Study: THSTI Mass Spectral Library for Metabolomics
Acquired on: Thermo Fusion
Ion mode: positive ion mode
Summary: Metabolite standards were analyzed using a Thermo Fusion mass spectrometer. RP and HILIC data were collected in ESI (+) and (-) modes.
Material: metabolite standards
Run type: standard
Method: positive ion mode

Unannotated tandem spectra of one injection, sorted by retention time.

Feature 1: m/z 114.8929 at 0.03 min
72.081:100%,74.096:44%,79.054:72%,96.081:37%

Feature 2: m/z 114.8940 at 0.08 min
57.996:26%,69.070:42%,72.081:100%,74.096:34%,79.054:90%,
96.081:64%

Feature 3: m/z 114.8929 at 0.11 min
69.070:66%,72.081:89%,74.096:42%,79.054:100%,80.058:46%,
96.081:54%

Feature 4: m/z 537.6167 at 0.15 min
80.050:4%,112.896:14%,138.160:4%,148.808:7%,148.815:7%,
148.822:5%,148.829:4%,151.867:4%,156.008:4%,175.008:4%,
182.905:4%,284.331:4%,349.823:4%,379.076:5%,518.470:4%,
537.615:100%

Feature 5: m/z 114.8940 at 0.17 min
69.935:37%,72.081:87%,74.096:65%,79.054:100%,96.081:44%,
97.065:42%

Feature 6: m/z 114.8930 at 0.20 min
57.085:26%,61.896:27%,69.070:28%,72.081:76%,74.096:53%,
79.054:100%,96.081:49%

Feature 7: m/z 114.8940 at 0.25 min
72.081:87%,74.060:46%,74.096:73%,79.054:100%,96.081:86%,
98.075:36%,114.893:40%

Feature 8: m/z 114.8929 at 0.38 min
56.011:31%,72.081:100%,74.096:83%,79.054:98%,80.058:31%,
96.081:44%

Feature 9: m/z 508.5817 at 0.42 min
112.895:2%,121.065:3%,121.101:2%,135.080:1%,149.096:18%,
205.158:2%,256.299:2%,267.041:18%,271.110:3%,284.331:2%,
323.104:21%,324.108:2%,379.167:29%,380.171:3%,435.229:37%,
435.263:2%,436.232:6%,491.291:64%,492.295:11%,508.581:100%

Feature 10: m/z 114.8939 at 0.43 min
54.045:37%,62.898:37%,72.081:100%,74.096:40%,79.054:84%,
80.058:38%,83.987:39%,96.081:63%

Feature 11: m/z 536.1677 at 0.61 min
91.057:7%,149.045:16%,167.055:21%,221.084:3%,223.063:3%,
225.043:5%,239.095:7%,265.020:2%,281.051:11%,283.030:8%,
299.061:100%,344.976:15%,359.028:8%,415.036:13%,454.170:3%,
503.107:12%,519.139:3%

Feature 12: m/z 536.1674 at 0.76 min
73.047:4%,91.057:7%,122.081:3%,149.045:15%,167.055:20%,
221.084:2%,223.063:3%,225.042:5%,239.095:6%,281.050:11%,
283.030:8%,299.061:100%,344.976:14%,359.028:9%,415.036:13%,
454.170:2%,503.107:11%,519.138:3%

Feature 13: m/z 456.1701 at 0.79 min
64.015:3%,112.895:11%,114.893:5%,152.813:3%,269.119:3%,
284.832:3%,315.861:3%,371.882:2%,387.808:3%,456.169:100%

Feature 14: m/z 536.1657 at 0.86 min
73.047:9%,91.057:7%,123.117:2%,149.045:17%,167.055:22%,
202.107:5%,221.084:2%,223.063:3%,225.043:6%,239.094:8%,
265.019:2%,281.051:13%,283.030:8%,299.061:100%,344.976:12%,
359.028:9%,415.036:12%,503.107:11%,519.138:3%

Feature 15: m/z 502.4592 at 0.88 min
112.895:7%,140.143:15%,203.142:5%,219.174:100%,251.197:6%,
277.213:5%,284.330:18%,352.211:3%,358.758:3%,363.322:7%,
389.338:4%,390.333:13%,408.456:4%,417.791:3%,502.459:78%

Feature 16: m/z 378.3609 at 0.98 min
112.896:56%,114.893:14%,139.999:6%,192.117:7%,234.211:6%,
240.048:5%,266.211:5%,284.330:100%,331.065:7%,345.881:7%

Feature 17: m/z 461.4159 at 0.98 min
67.023:6%,91.097:7%,112.895:8%,119.085:17%,120.089:8%,
140.143:15%,162.134:7%,186.822:7%,209.151:8%,272.221:7%,
348.287:10%,349.290:22%,357.038:6%,359.028:9%,400.746:6%,
461.414:100%

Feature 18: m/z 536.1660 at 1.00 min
73.047:9%,91.057:9%,112.896:4%,149.045:14%,167.055:22%,
221.083:3%,225.042:3%,239.094:8%,281.050:11%,283.030:8%,
284.330:4%,299.061:100%,309.161:2%,326.966:2%,344.976:13%,
359.027:7%,415.035:14%,503.107:11%,519.140:5%,536.163:3%

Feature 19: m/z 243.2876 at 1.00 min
71.085:10%,85.101:7%,86.993:5%,165.197:5%,175.144:5%,
175.206:6%,193.866:5%,243.287:100%

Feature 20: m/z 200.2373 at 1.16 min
57.992:5%,68.079:5%,71.086:6%,109.855:5%,118.886:4%,
148.809:10%,148.820:5%,148.830:4%,169.141:5%,172.035:5%,
200.237:100%

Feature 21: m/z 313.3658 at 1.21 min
109.052:4%,112.896:14%,114.893:4%,148.817:9%,148.826:4%,
152.148:4%,222.208:4%,255.028:4%,313.365:100%

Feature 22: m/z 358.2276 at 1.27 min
70.936:4%,96.922:4%,112.896:14%,174.807:4%,192.046:4%,
192.772:4%,263.036:4%,334.324:5%,338.900:4%,342.196:8%,
358.227:100%

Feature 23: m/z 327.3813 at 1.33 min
65.894:3%,65.989:3%,67.938:3%,86.887:3%,90.902:3%,
112.896:7%,220.955:3%,221.775:3%,327.381:100%

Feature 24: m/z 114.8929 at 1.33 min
69.070:50%,72.081:90%,79.054:100%,83.945:31%,86.096:33%,
96.081:70%,97.065:34%

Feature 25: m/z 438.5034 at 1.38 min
75.089:1%,85.101:1%,94.916:1%,102.091:2%,107.026:1%,
112.896:6%,114.893:2%,202.180:16%,217.799:1%,423.320:1%,
438.502:100%

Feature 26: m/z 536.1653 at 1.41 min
71.024:4%,73.047:12%,112.896:14%,115.933:5%,149.044:19%,
167.055:23%,202.179:18%,221.085:5%,223.064:5%,225.042:6%,
239.095:9%,278.000:4%,281.051:16%,283.030:7%,299.061:100%,
344.977:20%,359.028:11%,415.037:12%,503.106:7%

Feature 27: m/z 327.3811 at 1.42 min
69.952:4%,89.892:4%,112.896:5%,112.940:4%,130.057:5%,
174.217:5%,234.815:6%,327.381:100%

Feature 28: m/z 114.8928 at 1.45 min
55.028:28%,69.070:62%,72.081:100%,74.096:80%,79.054:87%,
86.966:26%,96.080:60%

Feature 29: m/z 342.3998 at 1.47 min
56.064:3%,93.038:4%,98.938:4%,112.896:5%,171.894:3%,
184.027:3%,185.115:4%,268.205:11%,269.209:30%,342.400:100%

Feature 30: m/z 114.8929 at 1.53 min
52.022:30%,69.070:30%,72.081:90%,74.096:72%,79.054:100%,
96.081:73%

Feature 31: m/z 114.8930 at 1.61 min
59.992:27%,62.091:31%,69.070:56%,72.081:85%,74.096:54%,
79.054:100%,96.081:62%

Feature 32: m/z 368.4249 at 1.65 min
51.021:3%,51.971:3%,112.896:4%,114.030:3%,130.889:3%,
168.882:3%,250.065:3%,258.750:3%,266.788:3%,368.424:100%

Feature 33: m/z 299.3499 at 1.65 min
74.986:6%,75.965:5%,96.922:5%,98.919:7%,113.109:5%,
133.098:5%,139.915:5%,149.821:6%,299.350:100%

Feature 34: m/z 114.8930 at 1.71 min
55.060:27%,69.070:34%,72.081:85%,74.060:34%,74.096:38%,
79.054:100%,82.970:27%,96.081:67%

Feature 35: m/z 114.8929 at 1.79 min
69.070:64%,72.081:33%,79.054:100%,96.081:48%,97.064:27%

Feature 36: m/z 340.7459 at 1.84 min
59.953:12%,81.070:36%,84.081:19%,112.895:45%,123.117:26%,
139.914:18%,140.143:28%,145.049:24%,165.070:12%,188.930:13%,
195.849:14%,202.107:31%,212.165:16%,338.409:15%,340.745:100%

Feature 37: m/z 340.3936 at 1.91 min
61.074:2%,76.071:3%,85.101:4%,96.921:3%,112.895:11%,
139.914:3%,209.899:3%,288.813:3%,340.393:100%

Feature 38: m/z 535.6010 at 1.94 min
93.108:2%,112.896:4%,119.932:2%,130.031:2%,146.065:2%,
149.045:4%,155.931:2%,167.055:3%,206.191:2%,228.085:2%,
284.330:2%,299.061:27%,344.975:2%,415.035:3%,434.015:2%,
488.795:2%,496.928:2%,535.600:100%

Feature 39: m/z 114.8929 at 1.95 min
69.070:34%,74.096:29%,79.054:100%,96.081:72%,106.921:27%,
114.893:28%

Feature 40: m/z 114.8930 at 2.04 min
63.054:28%,69.070:36%,72.081:66%,74.096:64%,79.054:100%,
80.013:37%,96.081:43%,97.065:31%
